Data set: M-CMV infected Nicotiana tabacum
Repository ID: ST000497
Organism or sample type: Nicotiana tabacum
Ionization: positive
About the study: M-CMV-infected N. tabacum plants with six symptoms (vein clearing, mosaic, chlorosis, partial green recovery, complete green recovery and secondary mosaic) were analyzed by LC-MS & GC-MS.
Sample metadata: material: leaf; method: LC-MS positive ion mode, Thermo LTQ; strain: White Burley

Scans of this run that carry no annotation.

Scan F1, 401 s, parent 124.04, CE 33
strong (>30%): 107.00 123.88
medium (5-30%): 106.38 67.89

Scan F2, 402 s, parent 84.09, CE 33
strong (>30%): 83.82

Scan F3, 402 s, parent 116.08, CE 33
strong (>30%): 83.78 115.96
medium (5-30%): 96.88
weak (<5%): 86.75

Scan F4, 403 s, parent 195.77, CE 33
strong (>30%): 163.99
medium (5-30%): 163.15
weak (<5%): 181.78

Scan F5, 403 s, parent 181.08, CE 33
strong (>30%): 134.08 133.08 163.02
medium (5-30%): 135.04 148.86 132.16 161.99
weak (<5%): 164.13

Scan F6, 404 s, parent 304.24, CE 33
strong (>30%): 286.90
medium (5-30%): 199.15 286.29

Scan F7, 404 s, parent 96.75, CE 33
strong (>30%): 96.88 95.93

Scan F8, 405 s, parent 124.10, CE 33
strong (>30%): 106.78 124.00
medium (5-30%): 67.89
weak (<5%): 105.85

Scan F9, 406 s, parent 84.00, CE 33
strong (>30%): 83.87

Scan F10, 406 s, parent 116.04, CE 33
strong (>30%): 83.87 115.88
medium (5-30%): 96.84
weak (<5%): 86.92

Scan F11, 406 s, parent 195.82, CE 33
strong (>30%): 163.95
medium (5-30%): 163.09 181.63

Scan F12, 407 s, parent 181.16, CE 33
strong (>30%): 133.97 132.95 162.98
medium (5-30%): 135.04 148.95 161.90 164.11
weak (<5%): 132.07

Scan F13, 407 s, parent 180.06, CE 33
strong (>30%): 163.01 134.08 133.06
medium (5-30%): 135.14 162.17 132.11 161.06 146.95 150.92

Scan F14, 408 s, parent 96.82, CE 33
strong (>30%): 96.87
weak (<5%): 78.95 68.98

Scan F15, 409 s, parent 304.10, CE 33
strong (>30%): 286.78
medium (5-30%): 199.12

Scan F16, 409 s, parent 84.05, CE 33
strong (>30%): 83.76

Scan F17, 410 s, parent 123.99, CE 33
strong (>30%): 106.84 123.93
medium (5-30%): 67.94

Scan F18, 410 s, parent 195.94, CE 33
strong (>30%): 164.07
medium (5-30%): 163.23 177.96 181.69
weak (<5%): 176.98

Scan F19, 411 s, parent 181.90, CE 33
strong (>30%): 134.06 133.00 135.07
medium (5-30%): 164.01 163.02 148.81 136.08

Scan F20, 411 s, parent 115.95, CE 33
strong (>30%): 83.83 115.86
medium (5-30%): 96.93
weak (<5%): 86.85

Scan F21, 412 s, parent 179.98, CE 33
strong (>30%): 163.03 132.91 133.97
medium (5-30%): 162.00 131.99 135.14 161.04 151.06 146.89

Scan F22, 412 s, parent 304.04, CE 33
strong (>30%): 286.91
medium (5-30%): 199.07

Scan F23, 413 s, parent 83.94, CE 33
strong (>30%): 83.81
weak (<5%): 82.85

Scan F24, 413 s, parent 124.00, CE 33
strong (>30%): 106.99 123.87
medium (5-30%): 67.86

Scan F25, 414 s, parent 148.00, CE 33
strong (>30%): 129.97 129.00 101.99
medium (5-30%): 130.98 100.97 148.23 120.90

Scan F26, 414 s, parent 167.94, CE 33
strong (>30%): 149.90 151.05 121.05 149.05
medium (5-30%): 139.96 83.86 122.01 139.13 134.78 167.96 84.98
weak (<5%): 131.08 131.81 135.94

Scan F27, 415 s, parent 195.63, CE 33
strong (>30%): 163.92 162.93
medium (5-30%): 178.02 177.08 179.15
weak (<5%): 181.76

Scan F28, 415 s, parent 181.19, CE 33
strong (>30%): 133.96 133.03 162.93
medium (5-30%): 134.97 161.88 164.03
weak (<5%): 132.04

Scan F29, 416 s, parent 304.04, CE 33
strong (>30%): 286.80
medium (5-30%): 199.10 286.06

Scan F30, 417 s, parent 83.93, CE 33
strong (>30%): 83.83
weak (<5%): 54.92

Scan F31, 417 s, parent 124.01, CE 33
strong (>30%): 106.94 123.92
medium (5-30%): 67.79 105.99

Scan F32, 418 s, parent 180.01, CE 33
strong (>30%): 163.07 132.97 133.96
medium (5-30%): 162.13 134.89 131.96 161.06 151.00 147.00
weak (<5%): 152.03

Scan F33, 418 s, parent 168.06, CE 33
strong (>30%): 149.99 151.14
medium (5-30%): 149.18 120.97 140.08 122.01 83.99 139.03 134.81 123.00 167.93
weak (<5%): 84.88

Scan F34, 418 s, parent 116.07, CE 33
strong (>30%): 83.88 115.93
medium (5-30%): 96.79 86.96

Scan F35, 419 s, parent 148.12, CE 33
strong (>30%): 129.98 101.90 129.01
medium (5-30%): 130.93 100.93 121.01

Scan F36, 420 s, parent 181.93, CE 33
strong (>30%): 133.97 132.97 135.06
medium (5-30%): 163.94 163.09 136.01

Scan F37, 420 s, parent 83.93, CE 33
strong (>30%): 83.84
weak (<5%): 82.93

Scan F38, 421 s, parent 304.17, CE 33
strong (>30%): 286.75
medium (5-30%): 199.12

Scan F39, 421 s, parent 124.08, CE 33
strong (>30%): 106.93 123.92
medium (5-30%): 67.89
weak (<5%): 106.01

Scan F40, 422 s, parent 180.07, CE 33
strong (>30%): 163.02 133.95 132.98
medium (5-30%): 162.13 134.95 160.97 131.88 150.90
weak (<5%): 180.04 146.99 152.12

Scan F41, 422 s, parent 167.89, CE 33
strong (>30%): 149.93 150.98 121.00 149.01 140.01
medium (5-30%): 122.03 83.91 138.92 123.05 134.99
weak (<5%): 106.93 84.83

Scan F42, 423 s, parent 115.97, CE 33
strong (>30%): 83.88 115.94
medium (5-30%): 96.90 86.91

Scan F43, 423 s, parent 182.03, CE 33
strong (>30%): 134.03 133.06 135.08
medium (5-30%): 164.01 163.20 136.14
weak (<5%): 164.99

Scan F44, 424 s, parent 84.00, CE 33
strong (>30%): 83.86
weak (<5%): 71.89

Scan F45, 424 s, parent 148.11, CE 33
strong (>30%): 129.86 128.86 101.87 130.98
medium (5-30%): 100.91 120.89
weak (<5%): 118.95

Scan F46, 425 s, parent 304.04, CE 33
strong (>30%): 287.01
medium (5-30%): 286.33 198.97
weak (<5%): 285.55

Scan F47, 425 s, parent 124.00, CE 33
strong (>30%): 106.94 123.86
medium (5-30%): 106.16 67.93

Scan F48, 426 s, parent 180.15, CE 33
strong (>30%): 134.01 163.04 132.97
medium (5-30%): 134.96 162.01 132.02 160.96 151.13

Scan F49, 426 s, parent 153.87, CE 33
strong (>30%): 135.92
medium (5-30%): 135.06 125.03
weak (<5%): 106.97

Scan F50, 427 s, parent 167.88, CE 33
strong (>30%): 149.98 151.10 149.17 120.91 140.03
medium (5-30%): 121.93 83.78 138.97 123.01 167.92
weak (<5%): 84.90

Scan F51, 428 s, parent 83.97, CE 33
strong (>30%): 83.86
